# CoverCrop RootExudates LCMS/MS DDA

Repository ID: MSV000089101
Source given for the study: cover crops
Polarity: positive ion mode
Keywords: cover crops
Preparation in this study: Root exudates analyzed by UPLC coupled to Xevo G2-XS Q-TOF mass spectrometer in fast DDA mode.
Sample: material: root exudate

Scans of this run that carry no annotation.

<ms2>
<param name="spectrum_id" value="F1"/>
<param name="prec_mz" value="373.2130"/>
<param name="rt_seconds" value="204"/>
<peak_list>
  <peak mz="274.1293" intensity="6"/>
  <peak mz="214.0606" intensity="8"/>
  <peak mz="189.1274" intensity="5"/>
  <peak mz="185.1283" intensity="17"/>
  <peak mz="157.1344" intensity="69"/>
  <peak mz="157.0698" intensity="5"/>
  <peak mz="144.0826" intensity="21"/>
  <peak mz="143.1201" intensity="15"/>
  <peak mz="143.0812" intensity="28"/>
  <peak mz="132.1016" intensity="9"/>
  <peak mz="115.0906" intensity="18"/>
  <peak mz="115.0845" intensity="14"/>
  <peak mz="86.0973" intensity="100"/>
  <peak mz="72.0843" intensity="15"/>
</peak_list>
</ms2>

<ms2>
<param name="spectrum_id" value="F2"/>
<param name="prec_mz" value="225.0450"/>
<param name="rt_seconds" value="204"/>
<peak_list>
  <peak mz="192.0424" intensity="19"/>
  <peak mz="180.1546" intensity="11"/>
  <peak mz="177.0159" intensity="22"/>
  <peak mz="149.0296" intensity="22"/>
  <peak mz="149.0209" intensity="30"/>
  <peak mz="147.0493" intensity="15"/>
  <peak mz="147.0395" intensity="13"/>
  <peak mz="132.0197" intensity="16"/>
  <peak mz="129.0376" intensity="12"/>
  <peak mz="128.0727" intensity="15"/>
  <peak mz="119.0507" intensity="79"/>
  <peak mz="118.0439" intensity="18"/>
  <peak mz="101.0430" intensity="12"/>
  <peak mz="91.0548" intensity="100"/>
</peak_list>
</ms2>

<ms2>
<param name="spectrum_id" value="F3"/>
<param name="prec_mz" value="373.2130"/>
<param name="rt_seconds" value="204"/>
<peak_list>
  <peak mz="243.1228" intensity="6"/>
  <peak mz="189.1234" intensity="10"/>
  <peak mz="185.1268" intensity="27"/>
  <peak mz="171.0955" intensity="10"/>
  <peak mz="157.1334" intensity="81"/>
  <peak mz="144.0786" intensity="17"/>
  <peak mz="143.1172" intensity="11"/>
  <peak mz="143.0828" intensity="33"/>
  <peak mz="115.0875" intensity="14"/>
  <peak mz="87.0988" intensity="7"/>
  <peak mz="86.0964" intensity="100"/>
  <peak mz="72.0826" intensity="26"/>
  <peak mz="72.0773" intensity="11"/>
  <peak mz="70.0668" intensity="12"/>
</peak_list>
</ms2>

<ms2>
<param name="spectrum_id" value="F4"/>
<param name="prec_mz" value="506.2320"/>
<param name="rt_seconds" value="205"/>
<peak_list>
  <peak mz="458.2452" intensity="21"/>
  <peak mz="441.2101" intensity="28"/>
  <peak mz="360.1599" intensity="12"/>
  <peak mz="328.1208" intensity="29"/>
  <peak mz="308.1775" intensity="30"/>
  <peak mz="307.1642" intensity="14"/>
  <peak mz="292.1254" intensity="18"/>
  <peak mz="264.1344" intensity="17"/>
  <peak mz="222.0867" intensity="13"/>
  <peak mz="221.0936" intensity="19"/>
  <peak mz="221.0823" intensity="100"/>
  <peak mz="201.0578" intensity="11"/>
  <peak mz="177.0535" intensity="21"/>
  <peak mz="107.0550" intensity="12"/>
</peak_list>
</ms2>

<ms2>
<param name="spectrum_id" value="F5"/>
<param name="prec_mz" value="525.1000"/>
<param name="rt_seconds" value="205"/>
<peak_list>
  <peak mz="410.1247" intensity="6"/>
  <peak mz="410.1063" intensity="10"/>
  <peak mz="409.1109" intensity="100"/>
  <peak mz="392.1035" intensity="6"/>
  <peak mz="391.1151" intensity="10"/>
  <peak mz="391.0993" intensity="9"/>
  <peak mz="363.0722" intensity="33"/>
  <peak mz="247.0566" intensity="14"/>
  <peak mz="229.0476" intensity="62"/>
  <peak mz="227.1055" intensity="10"/>
  <peak mz="210.1037" intensity="7"/>
  <peak mz="157.0113" intensity="10"/>
  <peak mz="140.0702" intensity="8"/>
  <peak mz="112.1222" intensity="7"/>
</peak_list>
</ms2>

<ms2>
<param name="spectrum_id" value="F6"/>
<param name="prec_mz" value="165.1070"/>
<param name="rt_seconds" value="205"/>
<peak_list>
  <peak mz="163.0602" intensity="14"/>
  <peak mz="149.0435" intensity="19"/>
  <peak mz="139.0531" intensity="15"/>
  <peak mz="135.0331" intensity="14"/>
  <peak mz="122.0686" intensity="11"/>
  <peak mz="121.0860" intensity="21"/>
  <peak mz="108.0847" intensity="14"/>
  <peak mz="107.0750" intensity="10"/>
  <peak mz="107.0217" intensity="16"/>
  <peak mz="103.0508" intensity="16"/>
  <peak mz="83.0913" intensity="15"/>
  <peak mz="83.0593" intensity="100"/>
  <peak mz="81.0393" intensity="22"/>
  <peak mz="72.0796" intensity="11"/>
</peak_list>
</ms2>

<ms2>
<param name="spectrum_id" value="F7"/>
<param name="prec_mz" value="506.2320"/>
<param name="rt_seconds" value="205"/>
<peak_list>
  <peak mz="447.1674" intensity="8"/>
  <peak mz="441.2091" intensity="7"/>
  <peak mz="327.1148" intensity="6"/>
  <peak mz="319.1890" intensity="5"/>
  <peak mz="302.1740" intensity="8"/>
  <peak mz="300.1233" intensity="6"/>
  <peak mz="286.1205" intensity="5"/>
  <peak mz="263.1436" intensity="6"/>
  <peak mz="222.0840" intensity="12"/>
  <peak mz="221.0816" intensity="100"/>
  <peak mz="202.0796" intensity="5"/>
  <peak mz="180.0711" intensity="6"/>
  <peak mz="178.0575" intensity="6"/>
  <peak mz="114.1057" intensity="6"/>
</peak_list>
</ms2>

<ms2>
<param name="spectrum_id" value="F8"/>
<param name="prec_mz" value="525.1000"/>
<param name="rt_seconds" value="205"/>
<peak_list>
  <peak mz="508.2128" intensity="14"/>
  <peak mz="482.2804" intensity="12"/>
  <peak mz="409.1241" intensity="40"/>
  <peak mz="409.1100" intensity="100"/>
  <peak mz="391.0995" intensity="15"/>
  <peak mz="383.2401" intensity="13"/>
  <peak mz="363.0669" intensity="24"/>
  <peak mz="325.1927" intensity="14"/>
  <peak mz="229.0548" intensity="25"/>
  <peak mz="229.0440" intensity="22"/>
  <peak mz="208.0716" intensity="13"/>
  <peak mz="207.0671" intensity="12"/>
  <peak mz="127.0735" intensity="13"/>
  <peak mz="116.0724" intensity="12"/>
</peak_list>
</ms2>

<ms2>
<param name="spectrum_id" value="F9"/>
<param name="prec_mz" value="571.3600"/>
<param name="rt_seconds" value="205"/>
<peak_list>
  <peak mz="429.3337" intensity="4"/>
  <peak mz="391.1089" intensity="4"/>
  <peak mz="359.1568" intensity="7"/>
  <peak mz="344.1782" intensity="6"/>
  <peak mz="327.2023" intensity="13"/>
  <peak mz="326.2287" intensity="4"/>
  <peak mz="251.0945" intensity="4"/>
  <peak mz="246.1883" intensity="6"/>
  <peak mz="245.1865" intensity="100"/>
  <peak mz="145.0705" intensity="6"/>
  <peak mz="133.0925" intensity="5"/>
  <peak mz="133.0855" intensity="7"/>
  <peak mz="89.0629" intensity="5"/>
  <peak mz="86.0987" intensity="17"/>
</peak_list>
</ms2>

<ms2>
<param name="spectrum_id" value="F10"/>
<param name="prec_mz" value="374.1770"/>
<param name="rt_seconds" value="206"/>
<peak_list>
  <peak mz="374.1812" intensity="15"/>
  <peak mz="210.0688" intensity="12"/>
  <peak mz="199.0923" intensity="13"/>
  <peak mz="187.0603" intensity="11"/>
  <peak mz="172.0938" intensity="11"/>
  <peak mz="145.0845" intensity="25"/>
  <peak mz="131.0955" intensity="13"/>
  <peak mz="130.0868" intensity="100"/>
  <peak mz="127.0424" intensity="12"/>
  <peak mz="110.0645" intensity="10"/>
  <peak mz="85.0319" intensity="16"/>
  <peak mz="84.0806" intensity="14"/>
  <peak mz="70.0695" intensity="44"/>
  <peak mz="70.0641" intensity="26"/>
</peak_list>
</ms2>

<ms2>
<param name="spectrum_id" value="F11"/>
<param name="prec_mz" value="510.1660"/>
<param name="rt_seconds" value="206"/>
<peak_list>
  <peak mz="349.1490" intensity="8"/>
  <peak mz="349.1334" intensity="11"/>
  <peak mz="348.1374" intensity="100"/>
  <peak mz="331.9659" intensity="5"/>
  <peak mz="276.1232" intensity="12"/>
  <peak mz="275.1308" intensity="18"/>
  <peak mz="275.1175" intensity="35"/>
  <peak mz="274.1201" intensity="7"/>
  <peak mz="261.1035" intensity="7"/>
  <peak mz="215.0796" intensity="9"/>
  <peak mz="171.0899" intensity="36"/>
  <peak mz="154.0742" intensity="5"/>
  <peak mz="146.0617" intensity="36"/>
  <peak mz="124.0383" intensity="5"/>
</peak_list>
</ms2>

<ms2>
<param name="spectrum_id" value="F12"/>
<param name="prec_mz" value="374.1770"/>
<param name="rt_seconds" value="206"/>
<peak_list>
  <peak mz="307.1134" intensity="20"/>
  <peak mz="275.0912" intensity="23"/>
  <peak mz="274.1375" intensity="19"/>
  <peak mz="241.1051" intensity="20"/>
  <peak mz="232.1244" intensity="21"/>
  <peak mz="145.0841" intensity="30"/>
  <peak mz="144.1027" intensity="22"/>
  <peak mz="144.0853" intensity="29"/>
  <peak mz="144.0777" intensity="37"/>
  <peak mz="130.0852" intensity="100"/>
  <peak mz="130.0565" intensity="32"/>
  <peak mz="127.0382" intensity="25"/>
  <peak mz="99.0511" intensity="22"/>
  <peak mz="70.0650" intensity="57"/>
</peak_list>
</ms2>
